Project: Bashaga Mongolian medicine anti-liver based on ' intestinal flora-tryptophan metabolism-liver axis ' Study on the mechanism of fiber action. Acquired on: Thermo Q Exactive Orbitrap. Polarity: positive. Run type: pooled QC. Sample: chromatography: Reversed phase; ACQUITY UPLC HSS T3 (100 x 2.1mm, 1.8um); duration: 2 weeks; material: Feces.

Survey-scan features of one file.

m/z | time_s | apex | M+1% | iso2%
443.352 | 533 | 2.0e6 | 41 | -
203.143 | 533 | 1.9e6 | - | -
191.180 | 533 | 1.8e6 | 13 | -
481.293 | 533 | 1.3e6 | - | -
497.361 | 533 | 1.2e6 | 43 | -
647.449 | 533 | 1.2e6 | 38 | -
231.175 | 533 | 1.1e6 | - | -
629.475 | 533 | 1.1e6 | 46 | -
175.148 | 533 | 9.4e5 | - | -
573.408 | 533 | 9.3e5 | - | -
374.225 | 533 | 8.9e5 | 60 | -
372.290 | 533 | 8.6e5 | - | -
121.102 | 533 | 8.0e5 | - | -
193.159 | 533 | 8.0e5 | - | -
205.159 | 533 | 7.3e5 | - | -
133.101 | 533 | 6.8e5 | - | -
147.117 | 533 | 6.8e5 | - | -
398.241 | 533 | 6.6e5 | - | -
291.232 | 533 | 6.4e5 | - | -
161.133 | 533 | 6.4e5 | - | -
649.464 | 533 | 6.2e5 | - | -
109.102 | 533 | 6.0e5 | - | -
501.357 | 533 | 5.9e5 | - | -
498.322 | 533 | 5.9e5 | - | -
205.195 | 533 | 5.9e5 | - | -
503.335 | 533 | 5.8e5 | - | -
159.117 | 533 | 5.6e5 | - | -
631.454 | 533 | 5.5e5 | - | -
747.442 | 533 | 5.1e5 | 51 | -
397.347 | 533 | 5.1e5 | - | -
586.418 | 533 | 5.1e5 | - | -
515.371 | 533 | 5.0e5 | - | -
173.133 | 533 | 5.0e5 | - | -
187.148 | 533 | 4.5e5 | - | -
833.480 | 533 | 4.2e5 | - | -
499.340 | 533 | 4.0e5 | - | -
627.423 | 533 | 3.8e5 | - | -
119.086 | 533 | 3.6e5 | - | -
643.491 | 533 | 3.6e5 | - | -
191.143 | 533 | 3.5e5 | - | -
107.086 | 533 | 3.5e5 | - | -
381.315 | 533 | 3.4e5 | - | -
505.351 | 533 | 3.3e5 | - | -
349.235 | 533 | 3.2e5 | - | -
471.345 | 533 | 2.8e5 | - | -
575.393 | 533 | 2.8e5 | - | -
230.140 | 533 | 2.7e5 | - | -
658.401 | 533 | 2.7e5 | - | -
603.424 | 533 | 2.7e5 | - | -
465.165 | 533 | 2.7e5 | - | -
769.424 | 533 | 2.5e5 | - | -
365.321 | 533 | 2.4e5 | - | -
500.343 | 533 | 2.3e5 | - | -
200.224 | 533 | 1.9e5 | - | -
385.346 | 533 | 1.7e5 | - | -
556.406 | 535 | 2.2e6 | 29 | -
245.190 | 535 | 2.0e6 | - | -
203.180 | 535 | 1.6e6 | - | -
551.396 | 535 | 1.5e6 | - | -
349.274 | 535 | 1.5e6 | 25 | -
331.263 | 535 | 1.4e6 | - | -
531.366 | 535 | 1.3e6 | 30 | -
313.253 | 535 | 1.2e6 | - | -
219.175 | 535 | 1.2e6 | - | -
357.279 | 535 | 1.2e6 | - | -
217.195 | 535 | 1.0e6 | - | -
259.206 | 535 | 1.0e6 | - | -
465.298 | 535 | 8.0e5 | - | -
375.289 | 535 | 5.9e5 | - | -
201.164 | 535 | 5.9e5 | - | -
207.175 | 535 | 5.7e5 | - | -
645.433 | 535 | 5.6e5 | - | -
215.180 | 535 | 5.6e5 | - | -
629.439 | 535 | 5.3e5 | - | -
233.190 | 535 | 5.2e5 | - | -
148.133 | 535 | 4.9e5 | - | -
457.330 | 535 | 4.8e5 | - | -
145.101 | 535 | 4.1e5 | - | -
644.422 | 535 | 3.5e5 | - | -
229.195 | 535 | 2.9e5 | - | -
381.352 | 535 | 2.9e5 | - | -
485.325 | 535 | 2.8e5 | - | -
491.374 | 535 | 2.6e5 | - | -
231.211 | 535 | 2.5e5 | - | -
513.355 | 535 | 2.2e5 | - | -
445.278 | 535 | 2.1e5 | - | -
719.448 | 535 | 1.9e5 | - | -
607.493 | 535 | 1.6e5 | - | -
385.310 | 538 | 1.2e6 | - | -
579.350 | 538 | 3.6e5 | - | -
446.265 | 538 | 2.2e5 | - | -
512.380 | 540 | 2.2e6 | - | -
593.332 | 540 | 2.1e6 | 30 | -
529.383 | 540 | 1.6e6 | 65 | -
347.295 | 540 | 1.2e6 | - | -
405.300 | 540 | 8.8e5 | - | -
517.335 | 540 | 4.0e5 | - | -
181.988 | 540 | 2.0e5 | - | -
484.275 | 540 | 2.0e5 | - | -
914.091 | 540 | 1.6e5 | - | -
507.369 | 542 | 2.2e6 | 65 | -
509.847 | 542 | 6.8e5 | - | -
263.158 | 542 | 5.8e5 | - | -
529.335 | 542 | 4.5e5 | - | -
295.263 | 542 | 4.4e5 | - | -
327.290 | 542 | 2.5e5 | - | -
892.078 | 542 | 2.0e5 | - | -
165.991 | 542 | 1.8e5 | - | -
324.202 | 542 | 1.5e5 | - | -
468.353 | 544 | 2.4e6 | 22 | -
428.152 | 544 | 1.1e6 | 20 | -
389.269 | 544 | 9.4e5 | - | -
487.834 | 544 | 8.1e5 | - | -
473.309 | 544 | 5.0e5 | - | -
508.340 | 544 | 3.4e5 | - | -
431.153 | 544 | 2.5e5 | - | -
412.257 | 544 | 2.4e5 | - | -
500.327 | 544 | 1.8e5 | - | -
200.253 | 544 | 1.6e5 | - | -
100.012 | 544 | 1.5e5 | - | -
365.269 | 546 | 1.5e6 | - | -
310.274 | 546 | 1.5e6 | - | -
465.821 | 546 | 1.5e6 | - | -
546.353 | 546 | 1.1e6 | 30 | -
908.651 | 546 | 1.0e6 | - | -
293.248 | 546 | 7.7e5 | - | -
371.295 | 546 | 5.6e5 | - | -
432.146 | 546 | 3.2e5 | - | -
803.524 | 546 | 3.2e5 | - | -
782.011 | 546 | 3.1e5 | - | -
848.051 | 546 | 3.0e5 | - | -
130.155 | 546 | 2.9e5 | - | -
825.535 | 546 | 2.9e5 | 85 | -
869.564 | 546 | 2.8e5 | - | -
111.017 | 546 | 1.7e5 | - | -
100.957 | 546 | 1.6e5 | - | -
828.014 | 546 | 1.5e5 | - | -
864.625 | 548 | 1.1e6 | 59 | -
429.283 | 548 | 7.7e5 | - | -
484.473 | 548 | 4.9e5 | - | -
359.202 | 548 | 4.0e5 | - | -
133.033 | 548 | 2.7e5 | - | -
114.128 | 548 | 1.9e5 | - | -
145.981 | 548 | 1.8e5 | - | -
309.243 | 551 | 2.4e6 | - | -
245.227 | 551 | 2.2e6 | - | -
277.216 | 551 | 1.6e6 | - | -
394.204 | 551 | 1.3e6 | - | -
443.808 | 551 | 1.2e6 | 47 | -
432.817 | 551 | 1.1e6 | - | -
155.994 | 551 | 2.4e5 | - | -
396.205 | 553 | 2.3e6 | - | -
411.326 | 553 | 1.0e6 | - | -
321.240 | 553 | 9.8e5 | - | -
110.522 | 553 | 8.4e5 | - | -
398.200 | 553 | 8.2e5 | - | -
413.378 | 553 | 5.8e5 | - | -
421.795 | 553 | 5.4e5 | - | -
410.804 | 553 | 4.0e5 | - | -
419.316 | 553 | 2.5e5 | - | -
380.301 | 555 | 2.2e6 | - | -
355.282 | 555 | 1.4e6 | - | -
432.267 | 555 | 9.0e5 | 65 | -
385.256 | 555 | 7.5e5 | - | -
825.555 | 555 | 4.8e5 | 48 | -
148.133 | 555 | 4.7e5 | - | -
311.258 | 555 | 3.9e5 | - | -
804.025 | 555 | 3.6e5 | - | -
341.305 | 555 | 3.5e5 | - | -
847.551 | 555 | 3.5e5 | - | -
329.269 | 555 | 3.5e5 | - | -
890.568 | 555 | 3.3e5 | - | -
165.128 | 555 | 3.2e5 | - | -
864.530 | 555 | 1.9e5 | - | -
182.022 | 555 | 1.9e5 | - | -
558.385 | 555 | 1.8e5 | - | -
411.363 | 557 | 2.3e6 | 31 | -
191.180 | 557 | 2.2e6 | - | -
161.133 | 557 | 2.2e6 | - | -
205.159 | 557 | 2.0e6 | - | -
163.148 | 557 | 1.9e6 | - | -
149.133 | 557 | 1.9e6 | - | -
501.340 | 557 | 1.9e6 | - | -
245.190 | 557 | 1.9e6 | - | -
315.268 | 557 | 1.8e6 | - | -
133.101 | 557 | 1.7e6 | - | -
135.117 | 557 | 1.6e6 | - | -
737.503 | 557 | 1.6e6 | - | -
193.159 | 557 | 1.5e6 | - | -
187.148 | 557 | 1.5e6 | - | -
119.086 | 557 | 1.4e6 | - | -
118.066 | 557 | 1.3e6 | - | -
318.695 | 557 | 1.3e6 | 51 | -
631.455 | 557 | 1.3e6 | - | -
781.529 | 557 | 1.3e6 | - | -
261.222 | 557 | 1.3e6 | - | -
147.117 | 557 | 1.2e6 | - | -
629.440 | 557 | 1.2e6 | 42 | -
243.175 | 557 | 1.2e6 | - | -
275.237 | 557 | 1.2e6 | - | -
159.117 | 557 | 1.1e6 | - | -
234.198 | 557 | 1.1e6 | - | -
145.101 | 557 | 1.0e6 | - | -
497.361 | 557 | 1.0e6 | - | -
257.190 | 557 | 1.0e6 | - | -
313.253 | 557 | 8.8e5 | - | -
205.195 | 557 | 8.8e5 | - | -
597.413 | 557 | 8.6e5 | - | -
121.102 | 557 | 8.4e5 | - | -
259.206 | 557 | 8.4e5 | - | -
257.227 | 557 | 8.3e5 | - | -
393.352 | 557 | 8.2e5 | - | -
109.102 | 557 | 8.1e5 | - | -
629.475 | 557 | 7.5e5 | - | -
243.211 | 557 | 7.2e5 | - | -
227.180 | 557 | 7.1e5 | - | -
123.117 | 557 | 7.1e5 | - | -
307.227 | 557 | 6.9e5 | - | -
647.449 | 557 | 6.7e5 | - | -
235.206 | 557 | 6.7e5 | - | -
395.368 | 557 | 6.7e5 | 40 | -
645.433 | 557 | 6.6e5 | - | -
531.366 | 557 | 6.4e5 | - | -
273.221 | 557 | 5.8e5 | - | -
513.357 | 557 | 5.5e5 | - | -
529.334 | 557 | 5.5e5 | - | -
417.337 | 557 | 5.3e5 | - | -
463.244 | 557 | 5.0e5 | - | -
461.324 | 557 | 5.0e5 | - | -
139.112 | 557 | 4.6e5 | - | -
131.086 | 557 | 4.5e5 | - | -
805.484 | 557 | 4.4e5 | - | -
105.070 | 557 | 4.3e5 | - | -
369.316 | 557 | 4.2e5 | - | -
107.086 | 557 | 3.9e5 | - | -
595.455 | 557 | 3.7e5 | - | -
165.164 | 557 | 3.6e5 | - | -
179.180 | 557 | 3.4e5 | - | -
275.201 | 557 | 3.1e5 | - | -
414.381 | 557 | 2.9e5 | - | -
354.932 | 557 | 2.6e5 | - | -
430.149 | 559 | 1.3e6 | - | -
459.383 | 559 | 6.2e5 | - | -
223.169 | 559 | 3.1e5 | - | -
112.967 | 559 | 2.5e5 | - | -
142.991 | 559 | 2.1e5 | - | -
499.325 | 561 | 2.1e6 | - | -
693.476 | 561 | 1.2e6 | 32 | -
403.284 | 561 | 1.1e6 | - | -
341.230 | 561 | 7.3e5 | - | -
501.356 | 561 | 7.2e5 | - | -
661.465 | 561 | 4.8e5 | - | -
746.526 | 561 | 3.6e5 | - | -
247.167 | 561 | 2.8e5 | - | -
475.286 | 561 | 2.2e5 | - | -
445.368 | 561 | 1.9e5 | - | -
550.387 | 563 | 2.2e6 | 29 | -
649.449 | 563 | 1.8e6 | - | -
429.337 | 563 | 1.7e6 | 32 | -
406.332 | 563 | 1.0e6 | - | -
525.340 | 563 | 8.2e5 | - | -
702.499 | 563 | 7.3e5 | - | -
188.001 | 563 | 6.7e5 | - | -
225.221 | 563 | 6.5e5 | - | -
627.467 | 563 | 5.4e5 | - | -
293.211 | 563 | 4.7e5 | - | -
498.364 | 563 | 4.6e5 | - | -
775.438 | 563 | 4.5e5 | 56 | -
461.363 | 563 | 3.4e5 | - | -
393.286 | 563 | 3.1e5 | - | -
543.368 | 563 | 2.9e5 | - | -
354.373 | 563 | 2.3e5 | - | -
158.191 | 563 | 1.8e5 | - | -
445.278 | 563 | 1.4e5 | - | -
280.264 | 566 | 1.6e6 | - | -
388.223 | 566 | 9.1e5 | 57 | -
605.423 | 566 | 7.7e5 | 40 | -
237.222 | 566 | 7.3e5 | - | -
255.232 | 566 | 6.9e5 | - | -
373.311 | 566 | 6.2e5 | - | -
481.330 | 566 | 2.6e5 | - | -
269.248 | 568 | 1.0e6 | - | -
307.263 | 568 | 5.6e5 | - | -
397.311 | 568 | 4.6e5 | - | -
455.352 | 570 | 1.6e6 | - | -
658.473 | 570 | 8.5e5 | - | -
561.398 | 570 | 7.4e5 | 47 | -
269.284 | 570 | 6.5e5 | - | -
358.295 | 570 | 5.4e5 | - | -
453.262 | 570 | 2.8e5 | - | -
391.321 | 572 | 1.3e6 | 22 | -
112.520 | 572 | 7.2e5 | - | -
353.267 | 572 | 6.5e5 | - | -
569.384 | 574 | 2.4e6 | 37 | -
473.345 | 574 | 2.2e6 | - | -
425.342 | 574 | 1.9e6 | 30 | -
614.447 | 574 | 1.8e6 | - | -
517.372 | 574 | 9.9e5 | 25 | -
435.347 | 574 | 5.4e5 | - | -
417.337 | 574 | 5.0e5 | - | -
413.342 | 574 | 3.8e5 | - | -
368.425 | 574 | 3.4e5 | - | -
394.355 | 574 | 3.0e5 | - | -
716.444 | 574 | 2.9e5 | - | -
130.534 | 574 | 2.2e5 | - | -
554.515 | 574 | 2.1e5 | - | -
471.273 | 574 | 1.7e5 | - | -
570.421 | 576 | 1.9e6 | - | -
437.363 | 576 | 1.7e6 | 33 | -
441.298 | 576 | 1.5e6 | 43 | -
389.305 | 576 | 9.7e5 | - | -
461.288 | 576 | 7.0e5 | 68 | -
401.342 | 576 | 6.3e5 | - | -
419.352 | 576 | 5.8e5 | - | -
130.154 | 576 | 3.2e5 | - | -
556.530 | 576 | 3.0e5 | - | -
282.279 | 576 | 3.0e5 | - | -
674.779 | 576 | 2.4e5 | - | -
419.325 | 578 | 2.3e6 | - | -
281.248 | 578 | 2.0e6 | - | -
303.232 | 578 | 2.0e6 | - | -
495.309 | 578 | 1.9e6 | 41 | -
248.130 | 578 | 1.7e6 | - | -
497.324 | 578 | 1.6e6 | 35 | -
379.285 | 578 | 1.6e6 | - | -
188.001 | 578 | 1.5e6 | - | -
385.293 | 578 | 1.5e6 | - | -
481.366 | 578 | 1.4e6 | - | -
118.066 | 578 | 1.4e6 | - | -
265.253 | 578 | 1.4e6 | - | -
206.106 | 578 | 1.4e6 | - | -
175.148 | 578 | 1.3e6 | - | -
319.285 | 578 | 1.3e6 | - | -
246.132 | 578 | 1.2e6 | - | -
341.267 | 578 | 1.2e6 | - | -
163.148 | 578 | 1.2e6 | - | -
161.133 | 578 | 1.1e6 | - | -
205.106 | 578 | 1.0e6 | - | -
455.315 | 578 | 9.6e5 | 33 | -
165.164 | 578 | 9.3e5 | - | -
121.102 | 578 | 8.5e5 | - | -
397.344 | 578 | 8.0e5 | - | -
380.337 | 578 | 8.0e5 | - | -
371.295 | 578 | 7.3e5 | - | -
123.117 | 578 | 6.8e5 | - | -
267.646 | 578 | 6.7e5 | - | -
411.288 | 578 | 6.4e5 | - | -
415.321 | 578 | 5.9e5 | - | -
147.117 | 578 | 5.5e5 | - | -
109.102 | 578 | 5.5e5 | - | -
879.576 | 578 | 5.4e5 | 75 | -
835.550 | 578 | 5.2e5 | 87 | -
863.528 | 578 | 4.7e5 | - | -
137.133 | 578 | 4.1e5 | - | -
855.462 | 578 | 3.8e5 | - | -
737.501 | 578 | 3.7e5 | - | -
215.984 | 578 | 3.5e5 | - | -
862.516 | 578 | 3.2e5 | - | -
483.345 | 578 | 3.1e5 | - | -
902.090 | 578 | 2.6e5 | - | -
465.165 | 578 | 2.5e5 | - | -
533.293 | 578 | 2.4e5 | - | -
397.383 | 578 | 2.4e5 | - | -
165.128 | 578 | 2.4e5 | - | -
882.554 | 578 | 2.3e5 | - | -
445.294 | 578 | 2.3e5 | - | -
377.266 | 578 | 2.1e5 | - | -
525.340 | 581 | 2.2e6 | 22 | -
838.528 | 581 | 2.4e5 | - | -
860.543 | 581 | 2.2e5 | - | -
421.310 | 583 | 1.3e6 | - | -
110.522 | 583 | 9.1e5 | - | -
439.322 | 583 | 7.3e5 | - | -
395.295 | 583 | 4.9e5 | - | -
484.411 | 585 | 2.3e6 | - | -
409.347 | 585 | 2.2e6 | 38 | -
313.253 | 585 | 2.0e6 | - | -
457.368 | 585 | 1.9e6 | - | -
203.180 | 585 | 1.8e6 | - | -
207.175 | 585 | 1.8e6 | - | -
631.455 | 585 | 1.7e6 | 33 | -
269.248 | 585 | 1.5e6 | - | -
189.164 | 585 | 1.4e6 | - | -
195.175 | 585 | 1.3e6 | - | -
201.164 | 585 | 1.3e6 | - | -
149.133 | 585 | 1.2e6 | - | -
629.475 | 585 | 1.1e6 | - | -
177.164 | 585 | 1.0e6 | - | -
487.325 | 585 | 9.8e5 | - | -
629.439 | 585 | 7.6e5 | - | -
485.324 | 585 | 7.6e5 | - | -
205.159 | 585 | 7.6e5 | - | -
135.117 | 585 | 6.7e5 | - | -
133.101 | 585 | 6.6e5 | - | -
187.148 | 585 | 6.2e5 | - | -
459.346 | 585 | 6.0e5 | - | -
119.086 | 585 | 5.7e5 | - | -
857.562 | 585 | 5.5e5 | 79 | -
259.206 | 585 | 5.3e5 | - | -
813.536 | 585 | 5.2e5 | 75 | -
